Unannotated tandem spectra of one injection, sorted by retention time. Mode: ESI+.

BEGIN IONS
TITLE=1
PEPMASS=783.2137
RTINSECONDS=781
115.0727 40
117.0863 100
157.1206 56
175.1284 94
186.1229 25
206.1356 33
233.1711 76
244.1621 24
291.2148 39
409.2596 21
438.2832 22
447.2898 29
496.3243 29
505.3318 42
563.3777 44
621.4206 28
679.4636 34
737.4966 36
END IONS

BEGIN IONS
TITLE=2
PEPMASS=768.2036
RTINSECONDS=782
87.0402 47
99.0755 35
117.0869 69
133.0807 35
157.1191 79
175.1323 92
194.1281 27
197.1213 28
206.1348 42
226.9506 47
233.1740 100
255.1548 31
291.2125 33
337.1030 40
362.9240 45
430.9111 47
621.4127 28
737.5032 31
END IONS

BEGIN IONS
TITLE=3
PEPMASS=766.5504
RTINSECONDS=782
99.0752 28
115.0705 24
117.0863 64
157.1185 51
166.1242 35
175.1302 69
226.9522 19
233.1706 100
255.1543 19
291.2155 32
337.1013 22
349.2497 22
430.9140 27
505.3307 26
563.3933 27
579.3716 23
593.3914 18
679.4588 20
END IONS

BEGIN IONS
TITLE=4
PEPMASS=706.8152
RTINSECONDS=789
117.0866 10
157.1204 7
175.1291 7
233.1739 9
273.1835 7
365.1351 100
366.1378 23
389.2541 9
409.2659 8
438.2856 7
447.2908 15
496.3214 7
505.3320 10
506.3377 8
563.3756 9
621.4177 9
679.4592 8
706.8137 21
END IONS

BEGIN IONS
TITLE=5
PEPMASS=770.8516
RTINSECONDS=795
90.9681 5
131.0643 6
158.9557 6
161.1205 5
177.1026 5
215.1544 6
224.9406 7
226.9488 100
292.8680 5
294.9393 18
320.8566 9
362.9243 59
430.9153 21
436.8645 5
475.3035 7
498.9152 9
578.2678 5
702.8834 5
END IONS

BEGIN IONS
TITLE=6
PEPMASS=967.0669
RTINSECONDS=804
95.0444 10
105.0680 9
151.0744 7
226.9460 7
255.1647 9
289.1748 12
337.1062 9
438.8698 10
549.9813 7
577.3415 7
636.7808 8
670.8970 9
730.8574 7
758.8061 8
883.0551 7
920.6349 8
922.0155 100
923.0128 18
END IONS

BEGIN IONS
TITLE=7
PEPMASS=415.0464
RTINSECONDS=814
100.9639 6
105.0294 49
106.0334 7
107.0323 6
149.0573 100
151.0601 6
182.9716 13
187.9691 7
193.0072 8
200.9824 11
205.9696 7
210.9810 6
212.9817 20
215.0201 8
223.9233 7
230.9891 15
238.9981 25
283.0293 13
END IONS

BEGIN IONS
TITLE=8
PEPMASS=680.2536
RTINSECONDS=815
337.1028 52
338.1083 13
365.1342 100
366.1356 28
END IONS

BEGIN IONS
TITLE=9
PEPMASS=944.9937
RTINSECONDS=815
195.0975 17
239.1227 15
327.9859 14
337.0994 20
388.8890 17
393.0267 12
405.0211 12
474.8214 14
630.7791 14
751.9348 14
805.6248 18
870.6079 12
884.8495 13
945.0042 100
END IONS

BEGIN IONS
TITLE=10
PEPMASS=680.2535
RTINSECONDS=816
337.1016 47
338.1097 13
365.1345 100
366.1356 22
END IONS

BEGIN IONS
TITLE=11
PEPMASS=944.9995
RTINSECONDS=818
337.1134 63
365.1323 39
383.0973 45
385.0847 23
396.8560 20
417.0844 21
492.8387 23
870.8816 27
882.2845 19
942.8453 22
944.9940 100
END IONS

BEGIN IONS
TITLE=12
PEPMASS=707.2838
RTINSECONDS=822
176.0853 8
365.1359 100
366.1302 19
369.0373 5
387.9579 5
502.7588 11
540.9778 5
555.7083 7
561.7107 4
573.1083 4
601.7672 7
610.7044 7
631.6295 5
635.6677 5
640.4238 6
END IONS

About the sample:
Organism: Mus musculus
MS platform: maXis
This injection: material: feces; strain: C57BL/6NHsd
Dataset: Letrozole Treated Mice Fecal Metabolome
